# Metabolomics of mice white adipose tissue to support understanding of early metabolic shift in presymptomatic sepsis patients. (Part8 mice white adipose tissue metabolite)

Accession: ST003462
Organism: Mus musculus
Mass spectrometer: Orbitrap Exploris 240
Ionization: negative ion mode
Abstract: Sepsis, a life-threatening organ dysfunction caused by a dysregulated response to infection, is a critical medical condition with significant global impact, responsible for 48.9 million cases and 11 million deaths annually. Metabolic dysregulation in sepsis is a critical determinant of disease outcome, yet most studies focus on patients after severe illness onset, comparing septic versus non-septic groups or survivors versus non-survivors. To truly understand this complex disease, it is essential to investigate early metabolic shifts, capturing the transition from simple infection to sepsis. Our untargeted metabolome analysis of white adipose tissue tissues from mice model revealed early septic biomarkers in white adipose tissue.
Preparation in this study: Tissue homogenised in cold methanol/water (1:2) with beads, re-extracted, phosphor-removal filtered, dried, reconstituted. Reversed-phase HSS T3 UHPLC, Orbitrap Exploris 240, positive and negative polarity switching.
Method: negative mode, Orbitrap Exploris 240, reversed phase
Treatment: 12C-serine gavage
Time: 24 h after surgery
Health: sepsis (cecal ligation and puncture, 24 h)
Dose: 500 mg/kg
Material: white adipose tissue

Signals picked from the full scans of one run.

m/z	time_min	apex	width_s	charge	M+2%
576.862	8.38	3.1e4	30	-	-
624.755	8.39	4.3e4	39	-	-
158.893	8.39	3.4e4	13	-	-
302.874	8.39	3.2e4	18	-	-
507.876	8.39	2.8e4	3	-	-
688.753	8.40	6.9e4	85	-	-
476.830	8.40	6.1e4	64	-	-
175.962	8.40	5.1e4	9	-	-
294.869	8.40	4.2e4	74	-	-
182.902	8.40	3.9e4	42	-	-
321.872	8.40	3.2e4	36	-	-
285.909	8.40	3.1e4	8	-	-
112.988	8.40	2.8e4	7	-	-
136.906	8.40	2.6e4	6	-	-
312.851	8.41	8.7e4	49	-	-
478.777	8.41	6.0e4	70	-	-
172.894	8.41	5.3e4	67	-	-
355.849	8.41	3.7e4	32	-	-
247.902	8.42	8.4e4	61	-	-
219.950	8.42	7.7e4	14	-	-
756.740	8.42	4.3e4	37	-	-
221.842	8.42	4.0e4	49	-	-
386.859	8.42	3.2e4	7	-	-
176.949	8.42	3.1e4	10	-	-
306.908	8.42	2.9e4	6	-	-
293.885	8.43	9.0e4	66	-	-
286.051	8.43	8.7e4	3	-	-
371.901	8.43	8.5e4	87	-	-
121.904	8.43	4.9e4	33	-	-
200.859	8.43	4.9e4	9	-	-
468.817	8.43	3.7e4	9	-	-
181.907	8.43	3.0e4	10	-	-
131.944	8.43	2.9e4	5	-	-
223.900	8.45	1.0e5	26	-	-
223.901	8.45	9.5e4	18	-	-
193.857	8.45	6.4e4	9	-	-
669.750	8.45	4.8e4	80	-	-
276.896	8.45	3.1e4	7	-	-
602.793	8.46	1.2e5	59	-	-
484.790	8.46	9.2e4	81	-	-
616.769	8.46	4.3e4	19	-	-
458.862	8.46	4.3e4	44	-	-
778.711	8.46	3.6e4	16	-	-
121.923	8.46	3.5e4	10	-	-
248.922	8.46	3.1e4	16	-	-
312.172	8.46	2.8e4	8	-	-
405.849	8.46	2.8e4	5	-	-
474.192	8.46	2.8e4	10	-	-
686.752	8.47	1.1e5	69	-	-
524.849	8.47	1.0e5	64	-	-
327.831	8.47	5.2e4	20	-	-
347.841	8.47	4.0e4	16	-	-
218.952	8.47	3.3e4	22	-	-
299.234	8.48	9.7e4	3	-	-
165.933	8.48	5.4e4	57	-	-
342.854	8.48	4.2e4	71	-	-
793.691	8.48	3.9e4	16	-	-
203.074	8.48	3.4e4	15	-	-
274.960	8.48	3.3e4	13	-	-
125.899	8.49	8.1e4	58	-	-
102.934	8.49	7.6e4	13	-	-
406.847	8.49	6.6e4	80	-	-
172.909	8.49	5.7e4	18	-	-
747.692	8.49	5.2e4	68	-	-
657.749	8.49	4.5e4	70	-	-
136.984	8.49	4.1e4	63	-	-
690.749	8.49	3.8e4	13	-	-
263.866	8.49	3.7e4	13	-	-
539.825	8.49	3.6e4	18	-	-
333.864	8.49	3.3e4	18	-	-
403.849	8.49	3.1e4	17	-	-
676.797	8.50	8.1e4	80	-	-
205.883	8.50	5.2e4	59	-	-
498.785	8.50	4.5e4	66	-	-
104.929	8.50	4.1e4	72	-	-
426.829	8.50	3.8e4	32	-	-
166.994	8.50	3.2e4	6	-	-
464.879	8.50	3.1e4	5	-	-
290.890	8.50	2.9e4	13	-	-
472.812	8.50	2.6e4	8	-	-
245.887	8.51	8.2e4	68	-	-
672.780	8.51	4.4e4	57	-	-
143.932	8.51	4.2e4	60	-	-
748.724	8.51	3.8e4	7	-	-
204.018	8.52	7.8e4	33	-	-
163.978	8.52	4.7e4	35	-	-
517.968	8.52	4.6e4	3	-	-
119.033	8.52	3.8e4	35	-	-
318.872	8.52	3.3e4	9	-	-
159.897	8.53	1.3e5	60	-	-
337.861	8.53	1.1e5	90	-	-
401.123	8.53	1.1e5	3	-	-
479.066	8.53	6.4e4	3	-	-
656.715	8.53	6.2e4	33	-	-
511.828	8.53	5.3e4	28	-	-
184.890	8.53	4.5e4	61	-	-
130.984	8.53	4.3e4	26	-	-
547.054	8.53	4.0e4	3	-	-
408.843	8.53	3.4e4	9	-	-
330.827	8.53	3.1e4	5	-	-
538.801	8.53	3.0e4	11	-	-
477.778	8.53	3.0e4	7	-	-
162.893	8.54	7.5e4	16	-	-
724.703	8.54	5.7e4	46	-	-
149.004	8.54	3.6e4	29	-	-
318.891	8.54	3.3e4	4	-	-
384.874	8.54	2.7e4	13	-	-
601.762	8.56	8.2e4	88	-	-
525.808	8.56	7.3e4	62	-	-
160.893	8.56	5.7e4	57	-	-
660.824	8.56	4.9e4	37	-	-
305.860	8.56	4.3e4	72	-	-
156.895	8.56	4.1e4	54	-	-
251.938	8.56	3.9e4	28	-	-
309.153	8.56	3.6e4	9	-	-
522.777	8.56	3.4e4	5	-	-
174.865	8.56	3.3e4	12	-	-
100.953	8.56	3.1e4	14	-	-
187.873	8.56	3.0e4	9	-	-
495.791	8.56	2.8e4	7	-	-
306.908	8.56	2.7e4	11	-	-
161.894	8.57	5.3e4	35	-	-
270.971	8.57	4.5e4	38	-	-
146.884	8.57	3.1e4	14	-	-
89.941	8.57	3.0e4	17	-	-
136.906	8.57	2.9e4	9	-	-
174.908	8.58	8.3e4	64	-	-
292.869	8.58	6.3e4	83	-	-
443.083	8.58	5.9e4	7	-	-
647.046	8.58	5.2e4	7	-	-
511.071	8.58	4.6e4	7	-	-
117.000	8.58	3.2e4	13	-	-
480.793	8.58	2.7e4	3	-	-
147.942	8.58	2.7e4	5	-	-
213.873	8.59	1.1e5	25	-	-
433.128	8.59	6.3e4	5	-	-
302.912	8.59	6.2e4	34	-	-
276.874	8.59	5.8e4	57	-	-
598.854	8.59	5.3e4	72	-	-
486.786	8.59	4.8e4	89	-	-
187.889	8.59	4.2e4	51	-	-
390.872	8.59	4.1e4	60	-	-
157.863	8.59	3.4e4	9	-	-
679.705	8.59	2.9e4	9	-	-
256.921	8.59	2.7e4	18	-	-
161.850	8.60	1.2e5	58	-	-
214.867	8.60	1.2e5	59	-	-
420.841	8.60	1.1e5	72	-	-
186.904	8.60	1.1e5	22	-	-
114.918	8.60	1.0e5	66	-	-
230.843	8.60	1.0e5	52	-	-
122.894	8.60	1.0e5	51	-	-
219.950	8.60	9.4e4	18	-	-
130.936	8.60	8.7e4	18	-	-
99.926	8.60	8.7e4	4	-	-
529.802	8.60	8.6e4	34	-	-
212.911	8.60	8.4e4	3	-	-
134.895	8.60	7.8e4	11	-	-
281.902	8.60	7.5e4	60	-	-
209.923	8.60	5.8e4	21	-	-
183.856	8.60	5.5e4	11	-	-
106.944	8.60	5.2e4	14	-	-
382.130	8.60	5.1e4	8	-	-
436.132	8.60	4.8e4	62	-	-
87.925	8.60	4.8e4	42	-	-
283.856	8.60	4.7e4	57	-	-
147.947	8.60	4.6e4	26	-	-
198.932	8.60	4.5e4	65	-	-
256.867	8.60	4.3e4	35	-	-
165.844	8.60	4.1e4	40	-	-
171.947	8.60	4.0e4	5	-	-
402.867	8.60	4.0e4	20	-	-
406.862	8.60	3.8e4	22	-	-
176.949	8.60	3.3e4	3	-	-
132.923	8.60	2.8e4	7	-	-
123.878	8.61	1.1e5	59	-	-
209.834	8.61	1.0e5	57	-	-
163.897	8.61	9.1e4	15	-	-
233.861	8.61	8.9e4	66	-	-
228.908	8.61	6.7e4	48	-	-
121.904	8.61	6.2e4	10	-	-
184.856	8.61	5.0e4	52	-	-
260.917	8.61	4.8e4	34	-	-
285.853	8.61	3.4e4	9	-	-
174.926	8.61	3.3e4	10	-	-
223.951	8.61	3.2e4	24	-	-
86.947	8.61	2.8e4	6	-	-
525.772	8.61	2.6e4	7	-	-
102.957	8.62	2.8e4	5	-	-
223.901	8.63	1.1e5	15	-	-
470.838	8.63	9.0e4	82	-	-
242.887	8.63	8.3e4	30	-	-
589.762	8.63	7.1e4	77	-	-
453.787	8.63	6.1e4	60	-	-
233.155	8.63	6.0e4	3	-	-
207.968	8.63	5.0e4	66	-	-
294.880	8.63	4.4e4	16	-	-
556.720	8.63	4.0e4	40	-	-
159.008	8.63	3.5e4	17	-	-
236.879	8.63	3.4e4	5	-	-
